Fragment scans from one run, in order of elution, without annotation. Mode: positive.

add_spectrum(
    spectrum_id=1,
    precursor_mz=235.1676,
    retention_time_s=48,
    mz_array=[145.0150, 172.9859, 179.1006, 191.0227, 193.9801, 206.9844, 207.0320, 209.0132, 211.9690, 218.0781, 228.9483, 230.0002, 233.0711, 235.1682],
    intensity_array=[18, 22, 23, 19, 22, 22, 19, 20, 20, 21, 16, 26, 16, 100]
)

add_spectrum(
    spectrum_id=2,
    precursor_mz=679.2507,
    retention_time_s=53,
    mz_array=[261.0955, 336.9760, 337.0892, 337.1105, 338.0641, 338.1111, 365.0233, 365.1339, 366.0675, 366.1312, 367.1181, 407.1384, 407.1882, 445.2390],
    intensity_array=[4, 5, 48, 43, 5, 25, 9, 100, 4, 26, 4, 4, 6, 5]
)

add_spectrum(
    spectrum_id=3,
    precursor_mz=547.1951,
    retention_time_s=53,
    mz_array=[151.1138, 230.8699, 232.9847, 233.0787, 261.0904, 337.0152, 337.1026, 338.1045, 339.1121, 351.1563],
    intensity_array=[3, 2, 3, 10, 2, 2, 100, 14, 6, 2]
)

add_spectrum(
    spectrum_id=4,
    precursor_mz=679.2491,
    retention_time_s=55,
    mz_array=[164.0725, 337.1013, 338.0456, 338.1100, 339.0980, 340.0528, 365.1351, 366.0926, 366.1417, 367.0868, 367.1432, 468.8729, 598.9711, 641.0901],
    intensity_array=[4, 54, 3, 13, 4, 3, 100, 7, 29, 3, 4, 3, 3, 3]
)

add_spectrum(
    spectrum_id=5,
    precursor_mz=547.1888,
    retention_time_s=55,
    mz_array=[233.0415, 233.0705, 255.0073, 337.0091, 337.1015, 338.0012, 338.1048, 339.0958, 340.1293, 545.2535],
    intensity_array=[4, 12, 3, 2, 100, 2, 16, 5, 3, 2]
)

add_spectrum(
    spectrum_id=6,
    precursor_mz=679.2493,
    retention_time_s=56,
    mz_array=[163.0701, 314.0333, 337.1048, 338.0200, 338.0980, 339.0659, 339.0953, 364.2218, 365.0566, 365.1361, 366.1478, 367.1490, 403.1476, 406.1683],
    intensity_array=[5, 6, 59, 3, 21, 5, 5, 3, 10, 100, 19, 3, 4, 3]
)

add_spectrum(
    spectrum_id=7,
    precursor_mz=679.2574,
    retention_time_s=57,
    mz_array=[337.0639, 337.1090, 338.0650, 338.0948, 339.1037, 365.0448, 365.1357, 365.2833, 365.3706, 366.0579, 366.1284, 367.1099, 367.1426, 399.0608],
    intensity_array=[16, 54, 5, 13, 8, 5, 100, 3, 4, 4, 18, 3, 5, 4]
)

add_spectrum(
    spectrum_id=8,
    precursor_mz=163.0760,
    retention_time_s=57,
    mz_array=[105.0383, 163.0764],
    intensity_array=[18, 100]
)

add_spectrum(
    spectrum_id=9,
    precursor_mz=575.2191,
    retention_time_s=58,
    mz_array=[233.0871, 244.0975, 261.0255, 261.1033, 262.0936, 337.0102, 337.1057, 338.1087, 338.9370, 341.2304, 365.0457, 365.1295, 366.1367, 569.4750],
    intensity_array=[11, 7, 7, 28, 8, 7, 70, 34, 7, 6, 8, 100, 27, 8]
)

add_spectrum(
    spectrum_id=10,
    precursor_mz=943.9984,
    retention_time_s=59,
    mz_array=[317.2591, 323.9390, 365.1345, 413.1077, 471.0772, 481.0933, 588.7367, 596.8380, 637.9160, 655.8105, 692.4374, 774.1740, 804.4942, 832.5815],
    intensity_array=[35, 100, 96, 67, 41, 92, 82, 88, 69, 59, 69, 45, 63, 100]
)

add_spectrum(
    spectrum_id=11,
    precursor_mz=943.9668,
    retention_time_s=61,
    mz_array=[233.0494, 299.9900, 321.2206, 498.4951, 527.2108, 561.2949, 663.3696, 694.5591, 768.6631, 822.6284, 871.1893, 925.7515],
    intensity_array=[100, 24, 43, 73, 58, 39, 61, 23, 23, 44, 47, 33]
)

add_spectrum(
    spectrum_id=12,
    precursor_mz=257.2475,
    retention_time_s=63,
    mz_array=[106.0278, 117.0949, 133.0782, 163.0728, 165.0935, 187.1574, 196.1963, 199.0870, 199.2440, 200.0567, 239.1304, 252.0877, 257.2440],
    intensity_array=[32, 25, 21, 89, 17, 24, 26, 24, 6, 5, 45, 40, 100]
)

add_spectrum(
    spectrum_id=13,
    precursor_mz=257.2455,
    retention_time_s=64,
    mz_array=[87.0440, 121.0351, 131.9142, 131.9933, 157.0807, 163.0786, 167.1473, 181.0722, 199.0950, 231.0978, 239.1255, 247.0819, 257.2469],
    intensity_array=[8, 10, 13, 4, 13, 100, 9, 13, 7, 13, 15, 13, 55]
)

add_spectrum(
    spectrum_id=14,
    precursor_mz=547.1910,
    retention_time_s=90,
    mz_array=[233.0020, 233.0748, 234.0844, 335.1036, 337.0292, 337.1020, 338.1073, 338.2913, 339.1008, 340.0746, 414.7009],
    intensity_array=[4, 26, 3, 2, 4, 100, 27, 3, 4, 2, 3]
)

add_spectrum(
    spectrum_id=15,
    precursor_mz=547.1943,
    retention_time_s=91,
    mz_array=[233.0773, 279.8276, 337.0211, 337.1050, 338.1007, 339.1150, 359.1906],
    intensity_array=[14, 2, 6, 100, 21, 3, 2]
)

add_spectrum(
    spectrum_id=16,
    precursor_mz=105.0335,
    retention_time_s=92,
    mz_array=[104.9856, 105.0333, 105.0716],
    intensity_array=[12, 100, 14]
)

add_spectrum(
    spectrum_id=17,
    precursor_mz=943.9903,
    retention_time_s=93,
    mz_array=[193.0865, 262.1078, 337.1021, 339.2183, 366.1211, 445.2396, 628.1082, 731.1744, 734.1626, 738.8902, 792.0712, 801.7190, 941.2394, 943.9991],
    intensity_array=[10, 9, 12, 9, 7, 12, 5, 8, 7, 9, 8, 5, 5, 100]
)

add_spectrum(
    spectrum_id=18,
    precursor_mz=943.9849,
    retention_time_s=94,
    mz_array=[132.9892, 308.9155, 337.1023, 424.7315, 553.2559, 556.8277, 597.0396, 637.3408, 644.8373, 658.3314, 734.1750, 845.1866, 890.7169, 943.9922],
    intensity_array=[23, 8, 15, 8, 9, 8, 16, 30, 15, 11, 12, 15, 18, 100]
)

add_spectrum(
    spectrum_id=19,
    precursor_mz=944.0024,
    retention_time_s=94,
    mz_array=[203.0503, 233.0478, 261.0919, 368.9741, 432.7068, 618.9713, 663.3385, 664.3085, 929.4359, 943.9935],
    intensity_array=[17, 14, 12, 16, 8, 8, 23, 7, 10, 100]
)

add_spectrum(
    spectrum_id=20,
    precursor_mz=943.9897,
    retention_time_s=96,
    mz_array=[93.8936, 311.1871, 365.1481, 410.9311, 580.5704, 608.5511, 630.9413, 633.2412, 716.3581, 737.2866, 754.1082, 925.7761, 942.4161, 943.9977],
    intensity_array=[4, 9, 13, 3, 9, 9, 9, 6, 3, 9, 7, 4, 13, 100]
)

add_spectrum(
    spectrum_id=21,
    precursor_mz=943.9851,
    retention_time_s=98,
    mz_array=[224.0986, 233.0577, 498.8700, 561.0159, 582.7828, 635.2889, 653.0074, 693.3026, 876.9778],
    intensity_array=[77, 77, 29, 26, 100, 40, 40, 79, 76]
)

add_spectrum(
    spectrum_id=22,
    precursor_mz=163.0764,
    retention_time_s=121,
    mz_array=[76.9375, 105.0157, 105.0373, 163.0775],
    intensity_array=[5, 23, 27, 100]
)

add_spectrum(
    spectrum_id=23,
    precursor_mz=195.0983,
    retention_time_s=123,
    mz_array=[134.9977, 155.0232, 188.9939],
    intensity_array=[64, 100, 100]
)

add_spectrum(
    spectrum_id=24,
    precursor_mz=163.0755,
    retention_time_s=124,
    mz_array=[105.0334, 163.0726],
    intensity_array=[98, 100]
)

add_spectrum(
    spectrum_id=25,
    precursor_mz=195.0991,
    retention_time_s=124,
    mz_array=[97.9955, 175.0341, 195.0959],
    intensity_array=[14, 11, 100]
)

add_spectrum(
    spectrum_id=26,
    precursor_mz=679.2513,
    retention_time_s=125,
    mz_array=[290.0261, 336.3249, 337.0558, 337.1057, 338.1050, 339.0974, 345.1681, 365.1358, 366.1364, 367.1371, 481.3146],
    intensity_array=[2, 2, 11, 53, 11, 3, 3, 100, 31, 3, 2]
)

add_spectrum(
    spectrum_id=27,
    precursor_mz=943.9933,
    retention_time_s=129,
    mz_array=[233.0796, 287.8868, 337.1133, 365.1295, 381.0030, 506.1783, 507.4888, 515.5595, 527.9138, 535.2851, 673.0478, 841.0276, 880.3398, 944.0030],
    intensity_array=[9, 10, 16, 13, 9, 6, 5, 5, 9, 13, 8, 10, 6, 100]
)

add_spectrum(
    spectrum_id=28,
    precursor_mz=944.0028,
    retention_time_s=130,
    mz_array=[285.2055, 301.8143, 422.9603, 437.1082, 477.0612, 549.2940, 591.0020, 629.6855, 634.0690, 676.6852, 680.1154, 838.7637, 911.1471, 944.0093],
    intensity_array=[9, 10, 30, 15, 22, 10, 22, 12, 9, 10, 20, 9, 16, 100]
)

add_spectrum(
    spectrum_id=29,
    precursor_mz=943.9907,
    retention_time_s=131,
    mz_array=[233.0766, 392.0774, 424.4700, 432.8372, 435.2632, 441.8724, 475.8056, 512.6103, 575.9300, 677.9792, 684.5858, 718.6577, 725.0062, 944.0005],
    intensity_array=[9, 14, 15, 9, 16, 9, 12, 13, 11, 20, 14, 9, 11, 100]
)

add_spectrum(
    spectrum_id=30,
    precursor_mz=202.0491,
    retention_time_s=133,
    mz_array=[143.0393, 161.0966, 167.0931, 179.0301, 180.0166],
    intensity_array=[77, 100, 79, 71, 38]
)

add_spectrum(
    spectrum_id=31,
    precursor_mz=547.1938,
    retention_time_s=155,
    mz_array=[233.0753, 234.0858, 248.8483, 257.7528, 261.0817, 336.9862, 337.1032, 338.1073, 365.1217, 469.2135],
    intensity_array=[14, 4, 2, 2, 3, 2, 100, 24, 3, 2]
)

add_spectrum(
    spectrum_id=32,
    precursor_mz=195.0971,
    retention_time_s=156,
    mz_array=[105.0341, 169.1938, 176.1101, 195.0950],
    intensity_array=[9, 8, 8, 100]
)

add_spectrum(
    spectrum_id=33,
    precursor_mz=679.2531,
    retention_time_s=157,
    mz_array=[337.0283, 337.1058, 338.1093, 339.0982, 364.9868, 365.1333, 366.1332, 367.1318],
    intensity_array=[2, 52, 9, 3, 3, 100, 29, 4]
)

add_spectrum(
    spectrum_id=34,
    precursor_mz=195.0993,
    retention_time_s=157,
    mz_array=[98.0313, 166.1222, 182.9179, 195.0955],
    intensity_array=[6, 7, 5, 100]
)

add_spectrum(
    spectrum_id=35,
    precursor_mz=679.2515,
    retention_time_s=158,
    mz_array=[336.9948, 337.1016, 338.1017, 339.0928, 345.1632, 365.0343, 365.1339, 365.1886, 366.0478, 366.1324, 367.1390, 367.1719, 369.1736, 419.0105],
    intensity_array=[3, 89, 10, 2, 3, 7, 100, 2, 3, 32, 6, 3, 2, 2]
)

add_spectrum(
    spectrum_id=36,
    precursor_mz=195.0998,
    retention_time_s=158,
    mz_array=[85.1063, 105.0364, 176.2149, 191.0362, 195.0967],
    intensity_array=[19, 15, 9, 17, 100]
)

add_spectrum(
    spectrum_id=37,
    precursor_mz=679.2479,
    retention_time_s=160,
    mz_array=[337.0490, 337.1044, 338.0732, 338.1083, 339.0998, 365.1353, 366.0796, 366.1359, 367.1429],
    intensity_array=[8, 58, 5, 18, 2, 100, 4, 21, 3]
)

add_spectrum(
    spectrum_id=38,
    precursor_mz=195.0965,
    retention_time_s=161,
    mz_array=[105.0325, 149.1360, 195.0972],
    intensity_array=[8, 8, 100]
)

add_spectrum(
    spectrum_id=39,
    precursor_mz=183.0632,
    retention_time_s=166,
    mz_array=[97.9682, 105.0375, 113.9662, 123.0802, 125.0443, 131.9591, 137.1305, 138.0972, 141.9581, 159.9662, 161.9737, 162.0002, 176.9838, 177.9786],
    intensity_array=[15, 24, 25, 19, 17, 20, 10, 14, 23, 100, 25, 18, 16, 17]
)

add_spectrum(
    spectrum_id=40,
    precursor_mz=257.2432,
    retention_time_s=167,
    mz_array=[105.0368, 106.0259, 163.0728, 164.0732, 168.1482, 177.1275, 200.1496, 205.0315, 221.1233, 238.0804, 238.2236, 239.1129, 241.1779, 257.2416],
    intensity_array=[25, 15, 35, 17, 17, 25, 13, 26, 22, 17, 16, 18, 20, 100]
)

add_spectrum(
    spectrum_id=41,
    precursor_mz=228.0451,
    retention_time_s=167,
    mz_array=[105.0334, 109.1035, 149.0497, 171.1326, 177.9914, 203.9271, 209.1420, 209.1628, 209.1852, 211.0656, 211.0957, 212.1048, 215.1084],
    intensity_array=[100, 44, 33, 19, 27, 16, 33, 64, 41, 38, 69, 46, 11]
)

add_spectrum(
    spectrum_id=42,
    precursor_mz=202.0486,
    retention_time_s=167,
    mz_array=[99.0701, 114.9747, 129.0869, 183.1329, 185.1226],
    intensity_array=[51, 13, 15, 100, 67]
)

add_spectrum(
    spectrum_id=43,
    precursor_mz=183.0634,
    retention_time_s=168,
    mz_array=[105.0339, 131.9800, 134.9404, 141.9522, 141.9823, 159.9627, 169.0289, 181.0290, 181.0960],
    intensity_array=[82, 23, 58, 60, 100, 70, 83, 42, 56]
)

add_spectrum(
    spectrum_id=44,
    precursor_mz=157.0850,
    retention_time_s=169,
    mz_array=[105.0319, 109.0912, 131.0010],
    intensity_array=[100, 91, 98]
)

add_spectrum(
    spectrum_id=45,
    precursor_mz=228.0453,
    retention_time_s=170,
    mz_array=[105.0357, 106.0228, 131.1096, 133.1013, 149.0609, 165.0530, 185.0048, 187.0159, 193.1134, 193.1533, 211.0686, 211.0999, 224.9414, 228.0417],
    intensity_array=[17, 16, 12, 14, 100, 18, 21, 14, 17, 22, 19, 51, 20, 72]
)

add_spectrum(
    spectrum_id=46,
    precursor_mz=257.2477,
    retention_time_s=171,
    mz_array=[95.0873, 131.0997, 149.0649, 152.1938, 163.0756, 199.1512, 202.9864, 229.0798, 239.1154, 241.1032, 257.2502],
    intensity_array=[23, 21, 21, 9, 55, 22, 16, 28, 43, 23, 100]
)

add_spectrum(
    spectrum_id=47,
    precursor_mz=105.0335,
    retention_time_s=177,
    mz_array=[104.0708, 104.9888, 105.0328],
    intensity_array=[10, 17, 100]
)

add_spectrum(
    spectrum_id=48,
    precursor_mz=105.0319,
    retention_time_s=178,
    mz_array=[104.9999, 105.0349],
    intensity_array=[24, 100]
)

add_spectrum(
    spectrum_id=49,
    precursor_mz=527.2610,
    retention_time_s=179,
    mz_array=[149.1271, 178.9974, 185.1048, 185.1231, 269.0038, 327.1648, 337.1114, 339.0802, 365.1350, 366.0448, 366.1260, 366.1500, 367.1337, 411.0901],
    intensity_array=[6, 8, 7, 6, 5, 5, 5, 7, 100, 6, 15, 22, 12, 5]
)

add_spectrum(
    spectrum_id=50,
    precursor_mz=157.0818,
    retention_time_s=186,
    mz_array=[110.0990, 157.0821],
    intensity_array=[19, 100]
)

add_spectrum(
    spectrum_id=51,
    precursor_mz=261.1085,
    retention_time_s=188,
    mz_array=[102.9520, 122.1123, 163.0332, 217.0768, 225.1539, 226.1520, 233.0732, 235.0843, 236.9972, 256.8372, 261.1074],
    intensity_array=[1, 2, 2, 3, 3, 3, 3, 3, 4, 2, 100]
)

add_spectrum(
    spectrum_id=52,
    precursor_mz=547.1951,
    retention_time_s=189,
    mz_array=[233.0772, 234.0922, 337.1029, 337.1929, 338.1046, 339.1166],
    intensity_array=[13, 2, 100, 3, 23, 5]
)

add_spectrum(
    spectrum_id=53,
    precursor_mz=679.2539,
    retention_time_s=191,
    mz_array=[233.0780, 243.0965, 337.1048, 338.1097, 365.0446, 365.1343, 366.0661, 366.1146, 366.1427, 367.1146, 367.1541, 423.9987, 679.2616],
    intensity_array=[4, 3, 79, 19, 3, 100, 3, 19, 26, 3, 4, 3, 2]
)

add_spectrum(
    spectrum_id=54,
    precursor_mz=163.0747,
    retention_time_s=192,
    mz_array=[105.0353, 107.0687, 161.2066],
    intensity_array=[100, 22, 13]
)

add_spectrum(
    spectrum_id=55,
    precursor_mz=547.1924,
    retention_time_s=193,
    mz_array=[231.1021, 233.0342, 233.0789, 337.1028, 338.1111],
    intensity_array=[2, 3, 19, 100, 26]
)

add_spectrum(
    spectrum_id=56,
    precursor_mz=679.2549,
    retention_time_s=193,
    mz_array=[164.0715, 337.1007, 338.1053, 365.0567, 365.1370, 366.0568, 366.1000, 366.1369, 367.1394],
    intensity_array=[2, 42, 10, 4, 100, 2, 6, 23, 5]
)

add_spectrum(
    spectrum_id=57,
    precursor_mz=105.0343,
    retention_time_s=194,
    mz_array=[105.0103, 105.0325, 105.0740],
    intensity_array=[17, 100, 12]
)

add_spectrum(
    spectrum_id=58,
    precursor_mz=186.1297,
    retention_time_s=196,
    mz_array=[75.0252, 107.0392, 121.0620, 140.9509, 141.0784, 145.1037, 163.0488, 163.1139, 164.1041, 164.1212, 170.0620, 181.1208, 182.1238, 186.1312],
    intensity_array=[7, 7, 7, 7, 9, 16, 7, 100, 11, 9, 7, 19, 8, 72]
)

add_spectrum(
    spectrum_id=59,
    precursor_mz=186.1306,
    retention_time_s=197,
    mz_array=[75.0243, 79.0111, 127.0759, 139.0716, 144.1454, 145.1007, 163.1151, 164.1134, 167.0481, 169.0851, 169.1170, 181.1114, 181.1302, 186.1277],
    intensity_array=[9, 6, 8, 6, 7, 21, 100, 8, 4, 6, 7, 12, 20, 55]
)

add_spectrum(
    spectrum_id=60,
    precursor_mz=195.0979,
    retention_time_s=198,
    mz_array=[107.0780, 134.0838],
    intensity_array=[54, 100]
)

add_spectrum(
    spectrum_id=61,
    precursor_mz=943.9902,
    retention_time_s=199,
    mz_array=[223.1333, 251.1371, 281.1429, 337.1124, 338.1114, 357.0804, 365.1115, 391.0201, 536.8339, 697.1003, 719.4846, 758.0660, 911.4457, 943.9955],
    intensity_array=[14, 12, 11, 7, 15, 10, 10, 12, 8, 10, 9, 12, 8, 100]
)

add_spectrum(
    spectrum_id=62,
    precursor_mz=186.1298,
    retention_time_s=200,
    mz_array=[75.0266, 93.0359, 95.0088, 121.0725, 127.0922, 139.1148, 145.1069, 151.0807, 163.1116, 164.1174, 167.1355, 181.1280, 182.1206, 186.1318],
    intensity_array=[7, 6, 10, 6, 7, 8, 13, 9, 79, 12, 8, 17, 10, 100]
)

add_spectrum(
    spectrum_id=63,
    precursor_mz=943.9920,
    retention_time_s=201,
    mz_array=[219.1426, 233.0713, 262.1053, 323.1055, 337.0886, 337.1175, 338.1040, 365.1365, 372.9613, 380.9855, 606.7919, 669.1927, 707.0217, 943.9857],
    intensity_array=[18, 26, 12, 16, 14, 17, 12, 28, 14, 16, 15, 15, 14, 100]
)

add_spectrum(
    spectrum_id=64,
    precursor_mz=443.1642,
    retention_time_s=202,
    mz_array=[183.0403, 204.0608, 233.0311, 233.0779, 234.0853, 253.0074, 287.0894, 337.1071, 338.1088, 347.1501, 353.1474, 405.1516, 415.1500, 441.3073],
    intensity_array=[9, 18, 10, 100, 19, 9, 8, 10, 8, 13, 11, 14, 10, 9]
)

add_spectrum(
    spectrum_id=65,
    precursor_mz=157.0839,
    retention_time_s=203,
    mz_array=[109.0884, 157.0841],
    intensity_array=[22, 100]
)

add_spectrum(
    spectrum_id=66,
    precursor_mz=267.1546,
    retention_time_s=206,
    mz_array=[105.0231, 151.1142, 154.1385, 155.1082, 156.9923, 173.1014, 183.0892, 219.0688, 225.0418, 247.0635, 257.8113, 263.0548, 265.1453, 267.1537],
    intensity_array=[16, 14, 12, 12, 13, 18, 17, 15, 20, 19, 18, 13, 13, 100]
)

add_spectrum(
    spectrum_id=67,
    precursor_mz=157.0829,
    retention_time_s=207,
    mz_array=[111.0766, 115.0064, 157.0844],
    intensity_array=[14, 5, 100]
)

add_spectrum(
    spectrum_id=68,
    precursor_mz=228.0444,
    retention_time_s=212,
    mz_array=[104.9923, 105.0377, 125.0797, 127.0813, 149.0287, 149.0588, 158.9680, 171.1389, 187.0878, 201.0759, 209.1454, 211.1018, 214.9859, 228.0471],
    intensity_array=[17, 31, 30, 18, 21, 37, 26, 17, 16, 16, 14, 39, 18, 100]
)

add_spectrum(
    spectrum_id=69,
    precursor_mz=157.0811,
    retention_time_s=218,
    mz_array=[96.0887, 135.9614, 139.1147, 157.0845],
    intensity_array=[12, 9, 25, 100]
)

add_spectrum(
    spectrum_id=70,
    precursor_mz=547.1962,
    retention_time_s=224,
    mz_array=[233.0256, 233.0777, 334.9935, 336.9937, 337.0403, 337.1040, 338.1044, 339.1105, 365.1256, 498.3205],
    intensity_array=[3, 19, 3, 2, 9, 100, 15, 3, 2, 2]
)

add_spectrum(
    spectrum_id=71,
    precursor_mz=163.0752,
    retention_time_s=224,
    mz_array=[89.0582, 103.0599, 105.0388, 127.0922, 145.1000, 163.0717],
    intensity_array=[15, 11, 12, 16, 17, 100]
)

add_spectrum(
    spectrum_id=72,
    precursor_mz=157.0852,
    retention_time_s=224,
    mz_array=[157.0817, 157.1117],
    intensity_array=[100, 12]
)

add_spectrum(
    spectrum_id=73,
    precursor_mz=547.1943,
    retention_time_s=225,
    mz_array=[233.0763, 234.0790, 336.9816, 337.0110, 337.1036, 338.0468, 338.1117],
    intensity_array=[12, 4, 2, 4, 100, 3, 11]
)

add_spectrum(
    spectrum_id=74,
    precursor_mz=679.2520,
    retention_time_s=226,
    mz_array=[337.0215, 337.1048, 338.0668, 338.1065, 339.1213, 365.1357, 366.1351, 367.1103, 367.1396],
    intensity_array=[4, 43, 2, 13, 3, 100, 13, 2, 2]
)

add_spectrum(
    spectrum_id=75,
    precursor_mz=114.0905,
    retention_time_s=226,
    mz_array=[113.9660, 114.0876, 114.4362],
    intensity_array=[21, 100, 5]
)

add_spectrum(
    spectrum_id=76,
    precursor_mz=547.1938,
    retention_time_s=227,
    mz_array=[233.0485, 233.0764, 234.0837, 337.0335, 337.1001, 338.1077, 339.0977],
    intensity_array=[3, 18, 5, 2, 100, 20, 2]
)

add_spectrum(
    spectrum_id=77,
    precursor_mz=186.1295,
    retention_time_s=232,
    mz_array=[85.0669, 96.9863, 99.0611, 107.0155, 127.0901, 145.1005, 146.0637, 146.1084, 163.1137, 164.1165, 165.1170, 181.1240, 182.1200, 186.1295],
    intensity_array=[3, 3, 3, 2, 6, 10, 2, 3, 80, 14, 3, 29, 10, 100]
)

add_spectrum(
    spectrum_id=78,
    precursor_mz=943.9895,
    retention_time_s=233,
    mz_array=[125.0823, 222.0763, 233.0411, 269.1064, 271.8990, 319.9395, 337.0984, 386.9391, 395.0318, 534.0920, 554.7704, 686.1291, 716.7759, 943.9863],
    intensity_array=[8, 13, 11, 7, 9, 9, 14, 7, 7, 8, 12, 7, 7, 100]
)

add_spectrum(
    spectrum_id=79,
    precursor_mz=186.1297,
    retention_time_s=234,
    mz_array=[85.1049, 99.0594, 101.0001, 107.0873, 128.0819, 145.1042, 146.1096, 163.1129, 164.0722, 164.1136, 181.1263, 182.0950, 182.1210, 186.1298],
    intensity_array=[4, 6, 3, 3, 4, 9, 4, 97, 4, 25, 36, 4, 8, 100]
)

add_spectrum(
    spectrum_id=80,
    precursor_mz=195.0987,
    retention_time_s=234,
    mz_array=[133.0645, 177.1599, 195.0953],
    intensity_array=[13, 15, 100]
)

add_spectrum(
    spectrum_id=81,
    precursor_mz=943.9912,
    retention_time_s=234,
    mz_array=[216.8582, 233.0636, 312.9412, 325.2137, 337.1157, 405.9119, 414.2125, 467.0335, 474.8255, 590.4727, 634.7775, 856.7860, 906.9318, 943.9950],
    intensity_array=[11, 8, 7, 7, 12, 8, 6, 6, 10, 9, 6, 6, 6, 100]
)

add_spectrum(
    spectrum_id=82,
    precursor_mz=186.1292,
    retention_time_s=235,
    mz_array=[93.0395, 97.0198, 112.0340, 117.0731, 127.0947, 128.0900, 135.0832, 140.0827, 145.1104, 146.0980, 163.0788, 163.1141, 164.1059, 181.1254],
    intensity_array=[3, 3, 3, 3, 15, 3, 3, 3, 12, 6, 3, 100, 9, 26]
)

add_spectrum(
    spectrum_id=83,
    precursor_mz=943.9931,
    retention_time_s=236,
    mz_array=[181.0547, 233.0781, 299.2370, 332.7673, 337.1125, 441.8867, 478.9502, 538.9540, 540.8383, 626.8764, 676.0372, 713.7667, 922.0145, 943.9976],
    intensity_array=[11, 29, 15, 11, 33, 14, 13, 21, 16, 12, 14, 11, 15, 100]
)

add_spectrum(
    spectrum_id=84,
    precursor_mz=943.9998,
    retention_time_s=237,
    mz_array=[234.0871, 256.8171, 263.1512, 302.2172, 311.0610, 337.0728, 338.1214, 442.9445, 548.9717, 575.0059, 622.8147, 632.9838, 660.1710, 783.6446],
    intensity_array=[68, 92, 65, 58, 56, 100, 52, 66, 76, 82, 55, 55, 56, 82]
)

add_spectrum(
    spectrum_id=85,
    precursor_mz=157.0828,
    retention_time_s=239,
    mz_array=[95.0843, 97.1086, 157.0848],
    intensity_array=[16, 3, 100]
)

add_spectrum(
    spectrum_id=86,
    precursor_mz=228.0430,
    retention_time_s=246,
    mz_array=[105.0141, 113.0342, 117.0748, 127.1119, 149.0396, 149.0586, 150.0598, 150.0708, 151.1151, 155.1882, 171.1370, 210.1303, 211.0895, 228.0405],
    intensity_array=[25, 19, 18, 18, 26, 37, 14, 14, 15, 20, 16, 14, 18, 100]
)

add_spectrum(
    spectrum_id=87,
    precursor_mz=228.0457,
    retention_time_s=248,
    mz_array=[105.0106, 105.0310, 109.1022, 127.1136, 149.0482, 150.0655, 169.0844, 181.0889, 184.1415, 191.1822, 209.1269, 209.1601, 211.1022, 228.0459],
    intensity_array=[14, 19, 22, 34, 21, 18, 8, 21, 8, 16, 15, 8, 64, 100]
)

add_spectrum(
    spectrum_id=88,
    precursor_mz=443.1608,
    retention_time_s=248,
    mz_array=[160.9948, 233.0225, 233.0751, 233.1877, 234.0802, 253.0122, 267.1429, 289.0904, 328.1375, 328.9760, 337.1050, 400.7847, 441.1465, 441.2153],
    intensity_array=[10, 29, 100, 11, 17, 10, 12, 7, 9, 11, 11, 10, 10, 7]
)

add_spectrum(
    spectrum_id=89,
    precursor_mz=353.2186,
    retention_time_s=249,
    mz_array=[181.0753, 182.0882, 233.0784, 329.0616, 333.3218, 335.2733, 337.1953, 351.1989],
    intensity_array=[100, 42, 50, 37, 26, 42, 41, 49]
)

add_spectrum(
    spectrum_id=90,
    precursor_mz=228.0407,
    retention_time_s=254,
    mz_array=[107.0909, 109.0875, 133.0174, 149.0266, 149.0579, 150.0658, 211.0840, 212.1682, 219.0136],
    intensity_array=[28, 36, 31, 40, 100, 25, 69, 21, 35]
)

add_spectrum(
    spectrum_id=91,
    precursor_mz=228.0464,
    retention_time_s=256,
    mz_array=[88.0475, 95.0891, 105.0344, 117.0953, 149.0440, 149.0561, 151.1106, 204.9642, 209.8532, 210.0994, 211.0709, 211.0933, 228.0449],
    intensity_array=[11, 9, 13, 13, 17, 16, 15, 7, 4, 11, 8, 11, 100]
)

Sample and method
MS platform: maXis
Run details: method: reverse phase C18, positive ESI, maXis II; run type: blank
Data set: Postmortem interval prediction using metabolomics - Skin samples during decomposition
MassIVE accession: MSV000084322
